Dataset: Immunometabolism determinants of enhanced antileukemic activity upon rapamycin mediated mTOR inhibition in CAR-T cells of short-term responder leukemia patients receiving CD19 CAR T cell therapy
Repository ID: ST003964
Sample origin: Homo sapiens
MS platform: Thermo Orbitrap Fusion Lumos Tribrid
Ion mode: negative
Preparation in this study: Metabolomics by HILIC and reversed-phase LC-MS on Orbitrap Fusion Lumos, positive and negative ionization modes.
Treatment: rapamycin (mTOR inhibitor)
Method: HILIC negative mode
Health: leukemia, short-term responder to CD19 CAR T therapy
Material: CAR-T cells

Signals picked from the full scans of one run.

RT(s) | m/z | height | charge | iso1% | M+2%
748 | 158.9255 | 4.7e5 | - | - | -
748 | 97.9737 | 9.5e4 | - | - | -
748 | 292.9389 | 6.6e4 | - | - | -
748 | 241.0119 | 7.8e4 | - | - | -
748 | 194.9661 | 4.4e4 | - | - | -
749 | 176.9288 | 8.9e4 | - | - | -
750 | 512.8233 | 6.0e5 | 1 | 5 | 6
750 | 610.8008 | 1.7e5 | - | - | -
750 | 316.8692 | 1.3e5 | - | - | -
750 | 298.8585 | 6.5e4 | - | - | -
751 | 88.9881 | 1.6e5 | - | - | -
754 | 96.9738 | 3.7e5 | - | - | -
754 | 132.8679 | 1.2e5 | - | - | -
755 | 114.0276 | 2.7e5 | - | - | -
755 | 85.0044 | 1.6e5 | - | - | -
755 | 436.8282 | 1.0e5 | - | - | -
755 | 88.0405 | 8.4e4 | - | - | -
756 | 168.9908 | 3.5e5 | - | - | -
756 | 510.8597 | 2.1e5 | - | - | -
756 | 88.9881 | 2.1e5 | - | - | -
756 | 266.9678 | 8.4e4 | - | - | -
756 | 432.8570 | 4.4e4 | - | - | -
756 | 75.0088 | 3.0e5 | - | - | -
756 | 96.9742 | 2.4e5 | - | - | -
756 | 159.9654 | 6.2e4 | - | - | -
756 | 230.0071 | 5.6e4 | - | - | -
757 | 114.0276 | 3.1e5 | - | - | -
757 | 96.9732 | 2.7e5 | - | - | -
757 | 78.9617 | 1.4e5 | - | - | -
757 | 446.8206 | 8.8e4 | - | - | -
757 | 316.9675 | 8.1e4 | - | - | -
757 | 444.8200 | 7.4e4 | - | - | -
757 | 348.8434 | 5.8e4 | - | - | -
757 | 133.0337 | 5.6e4 | - | - | -
757 | 236.9028 | 5.0e5 | - | - | -
757 | 322.0448 | 3.1e5 | 1 | 12 | -
757 | 312.9425 | 2.0e5 | 1 | 9 | -
757 | 212.9711 | 1.3e5 | - | - | -
757 | 428.8478 | 1.1e5 | - | - | -
757 | 303.0836 | 9.7e4 | - | - | -
757 | 296.8950 | 8.7e4 | - | - | -
757 | 394.8466 | 8.3e4 | - | - | -
757 | 420.0218 | 7.8e4 | - | - | -
757 | 526.8250 | 7.3e4 | - | - | -
757 | 534.8055 | 6.8e4 | - | - | -
758 | 225.0994 | 6.5e4 | - | - | -
759 | 312.8599 | 6.1e4 | - | - | -
759 | 117.0194 | 2.8e5 | - | - | -
759 | 191.0118 | 1.9e5 | - | - | -
759 | 116.9286 | 1.7e5 | - | - | -
759 | 195.0363 | 9.0e4 | - | - | -
759 | 630.8190 | 6.2e4 | - | - | -
760 | 198.9178 | 6.4e5 | - | - | -
760 | 289.0679 | 4.1e5 | 1 | 11 | -
760 | 271.0573 | 2.5e5 | - | - | -
760 | 173.0092 | 2.1e5 | 1 | 10 | -
760 | 387.0451 | 8.6e4 | - | - | -
760 | 460.0284 | 6.7e4 | - | - | -
760 | 352.8905 | 4.6e4 | - | - | -
760 | 193.0241 | 3.3e5 | - | - | -
760 | 434.8646 | 2.4e5 | - | - | -
760 | 115.0401 | 2.3e5 | - | - | -
760 | 532.8418 | 1.6e5 | - | - | -
760 | 129.0194 | 1.4e5 | - | - | -
760 | 166.9752 | 1.1e5 | - | - | -
760 | 288.9963 | 7.5e4 | - | - | -
760 | 232.9025 | 5.2e4 | - | - | -
760 | 243.8637 | 4.3e4 | - | - | -
761 | 155.0019 | 5.5e5 | - | - | -
761 | 114.0277 | 3.1e5 | 1 | 8 | -
761 | 113.0214 | 2.3e5 | - | - | -
761 | 191.0097 | 1.8e5 | - | - | -
761 | 314.8804 | 1.7e5 | - | - | -
761 | 540.0543 | 1.4e5 | 1 | 17 | -
761 | 330.8705 | 1.2e5 | - | - | -
761 | 123.9021 | 1.1e5 | - | - | -
761 | 318.8769 | 9.6e4 | - | - | -
761 | 195.0342 | 8.5e4 | - | - | -
761 | 131.0350 | 6.8e4 | - | - | -
761 | 256.9101 | 5.9e4 | - | - | -
762 | 87.0088 | 2.8e5 | 1 | 7 | -
762 | 103.0038 | 1.3e5 | - | - | -
762 | 96.9755 | 1.0e5 | - | - | -
762 | 255.9130 | 7.9e4 | - | - | -
762 | 662.1035 | 5.5e4 | - | - | -
762 | 158.9392 | 4.9e4 | - | - | -
762 | 238.9869 | 4.9e4 | - | - | -
762 | 89.0213 | 4.8e4 | - | - | -
762 | 274.1046 | 1.9e5 | 1 | 9 | -
762 | 78.9619 | 1.0e5 | - | - | -
762 | 252.9521 | 7.7e4 | - | - | -
762 | 356.8619 | 6.0e4 | - | - | -
763 | 154.9752 | 4.9e5 | - | - | -
763 | 133.0143 | 2.5e5 | - | - | -
763 | 115.0401 | 2.2e5 | - | - | -
763 | 96.9748 | 1.5e5 | - | - | -
763 | 356.9997 | 2.1e5 | - | - | -
763 | 179.0382 | 1.0e5 | - | - | -
763 | 456.8466 | 8.5e4 | - | - | -
763 | 298.9317 | 8.5e4 | - | - | -
763 | 450.8299 | 5.6e4 | - | - | -
763 | 378.9817 | 5.1e4 | - | - | -
763 | 346.8430 | 4.7e4 | - | - | -
763 | 325.0349 | 4.3e4 | - | - | -
764 | 336.8876 | 5.0e5 | - | - | -
764 | 296.8696 | 4.8e4 | - | - | -
765 | 302.5338 | 1.1e5 | - | - | -
767 | 369.0584 | 8.3e4 | - | - | -
767 | 78.9619 | 7.0e4 | - | - | -
767 | 565.0127 | 5.1e4 | - | - | -
768 | 133.0143 | 4.5e5 | - | - | -
768 | 131.0827 | 4.1e5 | - | - | -
768 | 198.9833 | 2.0e5 | - | - | -
768 | 176.9431 | 6.2e4 | - | - | -
768 | 289.0332 | 2.4e5 | 1 | 8 | -
768 | 445.0535 | 2.0e5 | 1 | 13 | -
768 | 467.0354 | 1.6e5 | - | - | -
768 | 391.0406 | 1.2e5 | - | - | -
768 | 191.0329 | 1.1e5 | - | - | -
768 | 234.9138 | 1.0e5 | - | - | -
768 | 413.0225 | 5.1e4 | - | - | -
768 | 156.0780 | 5.0e4 | - | - | -
769 | 117.0194 | 3.1e5 | - | - | -
769 | 271.0814 | 2.9e5 | - | - | -
769 | 293.0634 | 2.3e5 | 1 | 7 | -
769 | 127.0013 | 1.1e5 | - | - | -
769 | 252.9244 | 9.8e4 | - | - | -
769 | 489.0173 | 9.3e4 | - | - | -
769 | 265.9290 | 9.1e4 | - | - | -
769 | 184.9858 | 8.7e4 | - | - | -
769 | 112.9374 | 7.2e4 | - | - | -
769 | 613.1411 | 6.8e4 | - | - | -
769 | 586.9949 | 6.4e4 | - | - | -
769 | 175.9466 | 5.1e4 | - | - | -
770 | 88.9881 | 2.0e5 | - | - | -
770 | 210.9919 | 1.3e5 | - | - | -
770 | 255.1076 | 9.9e4 | - | - | -
770 | 237.0915 | 6.4e4 | - | - | -
770 | 204.0149 | 5.2e4 | - | - | -
770 | 191.0389 | 4.6e4 | - | - | -
770 | 174.1079 | 1.5e5 | - | - | -
770 | 246.9502 | 6.5e4 | - | - | -
771 | 320.0625 | 4.9e5 | 1 | 11 | -
771 | 196.9761 | 3.9e5 | 1 | 7 | -
771 | 337.0826 | 7.9e4 | - | - | -
771 | 240.0515 | 6.9e4 | - | - | -
771 | 145.0983 | 3.9e5 | 1 | 7 | -
771 | 302.0519 | 2.9e5 | 1 | 14 | -
771 | 85.0044 | 2.6e5 | - | - | -
771 | 189.0520 | 5.1e4 | - | - | -
772 | 131.0827 | 4.4e5 | 1 | 6 | -
773 | 79.9574 | 2.2e5 | - | - | -
773 | 418.0301 | 1.1e5 | 1 | 19 | -
773 | 356.9899 | 7.6e4 | - | - | -
773 | 293.0538 | 5.3e4 | - | - | -
773 | 399.0830 | 4.7e4 | - | - | -
774 | 216.9190 | 5.9e5 | - | - | -
774 | 174.9375 | 5.3e5 | - | - | -
774 | 196.9232 | 3.9e5 | - | - | -
774 | 97.9594 | 2.2e5 | - | - | -
774 | 254.9039 | 2.0e5 | - | - | -
774 | 288.9872 | 1.5e5 | - | - | -
774 | 265.9195 | 1.3e5 | 1 | 12 | -
774 | 196.9323 | 1.2e5 | - | - | -
774 | 238.9010 | 8.8e4 | - | - | -
774 | 336.8684 | 7.6e4 | - | - | -
774 | 293.0125 | 7.2e4 | - | - | -
774 | 275.0886 | 7.2e4 | - | - | -
774 | 369.0391 | 6.7e4 | - | - | -
774 | 218.9052 | 6.6e4 | - | - | -
774 | 252.9426 | 6.0e4 | - | - | -
774 | 195.9269 | 5.7e4 | - | - | -
774 | 176.9170 | 5.6e4 | - | - | -
774 | 336.8588 | 4.7e4 | - | - | -
774 | 330.8607 | 4.4e4 | - | - | -
774 | 314.8960 | 1.6e5 | - | - | -
774 | 336.8779 | 1.1e5 | - | - | -
774 | 178.9633 | 6.6e4 | - | - | -
774 | 272.9144 | 5.1e4 | - | - | -
774 | 200.9449 | 4.9e4 | - | - | -
774 | 587.0311 | 4.4e4 | - | - | -
775 | 131.0350 | 6.3e4 | - | - | -
775 | 212.9806 | 6.1e4 | - | - | -
777 | 114.0276 | 2.8e5 | - | - | -
777 | 96.9570 | 5.1e4 | - | - | -
778 | 116.9286 | 2.4e5 | - | - | -
778 | 113.0214 | 2.2e5 | - | - | -
778 | 115.0401 | 2.2e5 | - | - | -
778 | 412.8826 | 1.7e5 | - | - | -
778 | 354.0616 | 1.6e5 | 1 | 16 | -
778 | 131.0350 | 6.8e4 | - | - | -
778 | 261.0729 | 5.4e4 | - | - | -
778 | 191.0063 | 5.1e4 | - | - | -
778 | 532.8415 | 4.8e4 | - | - | -
778 | 210.0286 | 4.8e4 | - | - | -
778 | 428.8475 | 4.8e4 | - | - | -
778 | 334.8799 | 4.7e4 | - | - | -
778 | 254.9134 | 4.0e5 | - | - | -
778 | 236.9028 | 1.0e5 | - | - | -
779 | 114.0276 | 2.8e5 | - | - | -
779 | 96.9724 | 1.6e5 | - | - | -
779 | 140.0119 | 7.4e4 | - | - | -
779 | 276.8952 | 6.9e4 | - | - | -
779 | 191.0280 | 1.3e5 | - | - | -
779 | 131.0350 | 7.6e4 | - | - | -
780 | 338.0666 | 2.8e5 | 1 | 12 | -
780 | 231.9786 | 1.5e5 | - | - | -
780 | 318.8769 | 7.7e4 | - | - | -
780 | 155.0018 | 5.4e5 | - | - | -
780 | 336.8876 | 4.1e5 | - | - | -
780 | 87.0088 | 2.8e5 | 1 | 4 | -
780 | 434.8643 | 1.2e5 | - | - | -
780 | 456.8464 | 8.9e4 | - | - | -
780 | 247.0573 | 6.8e4 | - | - | -
780 | 212.9105 | 6.3e4 | - | - | -
780 | 314.8803 | 5.6e4 | - | - | -
781 | 450.8296 | 6.3e4 | - | - | -
781 | 229.0467 | 4.7e4 | - | - | -
783 | 98.9720 | 1.9e5 | - | - | -
783 | 289.1155 | 5.0e4 | - | - | -
784 | 147.0300 | 1.0e5 | - | - | -
785 | 115.0401 | 2.1e5 | - | - | -
785 | 176.9431 | 6.5e4 | - | - | -
785 | 346.8430 | 5.9e4 | - | - | -
785 | 129.0194 | 1.2e5 | - | - | -
785 | 265.9289 | 9.0e4 | - | - | -
785 | 246.9502 | 6.2e4 | - | - | -
786 | 239.0167 | 4.6e5 | 1 | 6 | 9
786 | 132.8679 | 2.5e5 | - | - | -
786 | 198.9833 | 2.0e5 | - | - | -
786 | 260.9976 | 5.2e4 | - | - | -
787 | 195.0532 | 6.5e4 | - | - | -
787 | 78.9615 | 5.5e4 | - | - | -
788 | 96.9758 | 1.5e5 | - | - | -
788 | 88.9881 | 2.1e5 | - | - | -
789 | 274.9044 | 7.8e4 | - | - | -
790 | 121.0296 | 2.1e5 | - | - | -
790 | 175.9466 | 5.2e4 | - | - | -
791 | 252.9244 | 1.7e5 | - | - | -
791 | 85.0044 | 1.6e5 | - | - | -
791 | 154.0623 | 1.4e5 | - | - | -
791 | 103.0037 | 1.2e5 | - | - | -
792 | 156.9976 | 1.0e5 | - | - | -
792 | 299.9580 | 5.3e4 | - | - | -
792 | 202.9456 | 5.2e4 | - | - | -
792 | 155.0018 | 6.0e5 | - | - | -
792 | 115.0401 | 2.4e5 | - | - | -
792 | 447.0628 | 5.8e4 | - | - | -
793 | 178.9728 | 4.6e5 | - | - | -
793 | 425.0809 | 4.0e5 | 1 | 14 | 8
793 | 280.0357 | 1.5e5 | - | - | -
793 | 242.0800 | 3.3e5 | - | - | -
793 | 131.0350 | 8.8e4 | - | - | -
793 | 236.9483 | 6.7e4 | - | - | -
795 | 113.0214 | 1.8e5 | - | - | -
795 | 96.9726 | 7.4e4 | - | - | -
795 | 114.0276 | 2.6e5 | - | - | -
796 | 168.0432 | 2.7e5 | - | - | -
796 | 96.9760 | 1.6e5 | - | - | -
796 | 234.9138 | 1.6e5 | - | - | -
796 | 131.0350 | 8.4e4 | - | - | -
796 | 611.1457 | 4.5e4 | - | - | -
797 | 298.9317 | 1.2e5 | - | - | -
797 | 155.0018 | 6.0e5 | - | - | -
799 | 113.0214 | 1.6e5 | - | - | -
799 | 119.0170 | 1.8e5 | - | - | -
799 | 127.0013 | 1.3e5 | - | - | -
799 | 276.9403 | 1.1e5 | - | - | -
799 | 260.9758 | 9.4e4 | - | - | -
800 | 131.0350 | 8.8e4 | - | - | -
800 | 237.0915 | 8.4e4 | - | - | -
800 | 263.9400 | 4.4e4 | - | - | -
801 | 368.8249 | 5.8e4 | - | - | -
802 | 96.9760 | 1.6e5 | - | - | -
802 | 282.9578 | 4.9e4 | - | - | -
804 | 121.0295 | 2.1e5 | - | - | -
806 | 101.0245 | 2.2e5 | - | - | -
806 | 129.0558 | 1.7e5 | - | - | -
806 | 131.0350 | 1.0e5 | - | - | -
806 | 175.0613 | 4.6e4 | - | - | -
806 | 115.0401 | 2.4e5 | - | - | -
806 | 127.0765 | 5.3e4 | - | - | -
809 | 115.0401 | 2.3e5 | - | - | -
809 | 129.0557 | 1.7e5 | - | - | -
809 | 96.9761 | 1.2e5 | - | - | -
809 | 165.0194 | 7.5e4 | - | - | -
809 | 184.0102 | 6.1e4 | - | - | -
810 | 121.0295 | 2.1e5 | - | - | -
810 | 171.0663 | 2.1e5 | 1 | 10 | -
810 | 342.9665 | 4.4e4 | - | - | -
811 | 238.9813 | 1.7e5 | - | - | -
811 | 298.9192 | 5.8e4 | - | - | -
811 | 336.9499 | 4.7e4 | - | - | -
811 | 131.0350 | 1.1e5 | - | - | -
811 | 178.9602 | 9.3e4 | - | - | -
811 | 258.9265 | 4.7e4 | - | - | -
813 | 283.0286 | 1.1e5 | 1 | 19 | -
814 | 260.9632 | 1.3e5 | - | - | -
815 | 254.9487 | 5.6e4 | - | - | -
815 | 96.9728 | 5.2e4 | - | - | -
815 | 236.9923 | 1.2e5 | - | - | -
816 | 129.0557 | 1.8e5 | - | - | -
816 | 121.0295 | 2.2e5 | - | - | -
816 | 72.9931 | 1.6e5 | - | - | -
816 | 99.0088 | 4.6e4 | - | - | -
817 | 196.9943 | 8.5e4 | - | - | -
817 | 101.0244 | 2.1e5 | - | - | -
818 | 115.0401 | 2.6e5 | - | - | -
819 | 117.0194 | 4.0e5 | - | - | -
820 | 132.8679 | 2.6e5 | - | - | -
820 | 96.9761 | 1.1e5 | - | - | -
821 | 359.0150 | 5.9e4 | 1 | 21 | -
822 | 115.0401 | 2.5e5 | - | - | -
822 | 121.0295 | 2.3e5 | - | - | -
823 | 72.9931 | 1.4e5 | - | - | -
823 | 101.0244 | 2.1e5 | - | - | -
824 | 121.0445 | 1.2e5 | - | - | -
825 | 131.0350 | 1.1e5 | - | - | -
826 | 273.9787 | 4.4e4 | - | - | -
827 | 101.0244 | 2.2e5 | - | - | -
827 | 129.0557 | 1.9e5 | - | - | -
828 | 121.0295 | 2.3e5 | - | - | -
829 | 155.0018 | 6.3e5 | - | - | -
829 | 239.8713 | 4.7e4 | - | - | -
829 | 210.9100 | 3.3e5 | - | - | -
830 | 234.8722 | 6.2e4 | - | - | -
830 | 287.9943 | 4.1e5 | - | - | -
831 | 308.8872 | 7.6e4 | - | - | -
831 | 238.8701 | 7.4e4 | - | - | -
831 | 72.9931 | 1.4e5 | - | - | -
831 | 374.9167 | 6.3e4 | - | - | -
832 | 96.9761 | 1.2e5 | - | - | -
832 | 243.9312 | 5.5e4 | - | - | -
833 | 101.0244 | 2.1e5 | - | - | -
833 | 245.9837 | 4.8e4 | - | - | -
833 | 121.0295 | 2.4e5 | - | - | -
836 | 155.0018 | 6.2e5 | - | - | -
836 | 72.9931 | 1.4e5 | - | - | -
836 | 237.8712 | 7.2e4 | - | - | -
838 | 254.9591 | 2.3e5 | - | - | -
838 | 230.9802 | 1.7e5 | - | - | -
840 | 101.0244 | 2.2e5 | - | - | -
841 | 292.9138 | 2.0e5 | - | - | -
841 | 240.8708 | 1.0e5 | - | - | -
842 | 121.0295 | 2.2e5 | - | - | -
842 | 368.8997 | 8.7e4 | - | - | -
842 | 242.8729 | 4.3e4 | - | - | -
842 | 220.9959 | 6.2e4 | - | - | -
844 | 111.0088 | 9.0e4 | - | - | -
845 | 101.0244 | 2.1e5 | - | - | -
847 | 133.0143 | 2.8e5 | - | - | -
847 | 129.0557 | 2.0e5 | - | - | -
847 | 390.9649 | 1.1e5 | - | - | -
847 | 155.0018 | 6.1e5 | - | - | -
847 | 218.0064 | 1.8e5 | - | - | -
848 | 121.0295 | 2.4e5 | - | - | -
848 | 101.0244 | 2.2e5 | - | - | -
851 | 133.0143 | 2.5e5 | - | - | -
851 | 236.9713 | 1.6e5 | - | - | -
853 | 268.9422 | 4.9e5 | - | - | -
854 | 94.9807 | 1.5e5 | - | - | -
855 | 234.9758 | 3.8e5 | - | - | -
855 | 215.9600 | 3.2e5 | - | - | -
855 | 133.0143 | 2.4e5 | - | - | -
855 | 155.0018 | 5.9e5 | - | - | -
855 | 101.0244 | 2.1e5 | - | - | -
857 | 96.9761 | 9.2e4 | - | - | -
860 | 101.0244 | 2.3e5 | - | - | -
860 | 240.9696 | 1.6e5 | - | - | -
860 | 242.9664 | 9.5e4 | - | - | -
861 | 244.9653 | 6.0e4 | - | - | -
861 | 96.9762 | 1.0e5 | - | - | -
863 | 160.8421 | 3.1e5 | - | - | -
863 | 162.8391 | 3.1e5 | - | - | -
863 | 170.8332 | 1.5e5 | - | - | -
863 | 168.8362 | 1.0e5 | - | - | -
863 | 172.8305 | 7.5e4 | - | - | -
864 | 96.9761 | 9.9e4 | - | - | -
866 | 314.9787 | 1.2e5 | - | - | -
867 | 208.9210 | 6.8e4 | - | - | -
868 | 132.8679 | 2.3e5 | - | - | -
868 | 94.9806 | 1.4e5 | - | - | -
869 | 155.0018 | 5.9e5 | - | - | -
869 | 101.0244 | 2.5e5 | - | - | -
871 | 96.9762 | 1.2e5 | - | - | -
872 | 132.8679 | 2.4e5 | - | - | -
874 | 129.0557 | 2.1e5 | - | - | -
874 | 133.0142 | 2.0e5 | - | - | -
875 | 132.8679 | 2.4e5 | - | - | -
876 | 90.0278 | 5.4e4 | - | - | -
876 | 130.9573 | 5.8e4 | - | - | -
879 | 245.9438 | 5.9e4 | - | - | -
882 | 96.9761 | 1.3e5 | - | - | -
882 | 101.0244 | 2.3e5 | - | - | -
883 | 95.0251 | 4.6e4 | - | - | -
884 | 297.1531 | 7.1e4 | - | - | -
884 | 124.0404 | 5.5e4 | - | - | -
886 | 311.1688 | 1.9e5 | - | - | -
886 | 113.9890 | 6.2e4 | - | - | -
887 | 134.8653 | 2.0e5 | - | - | -
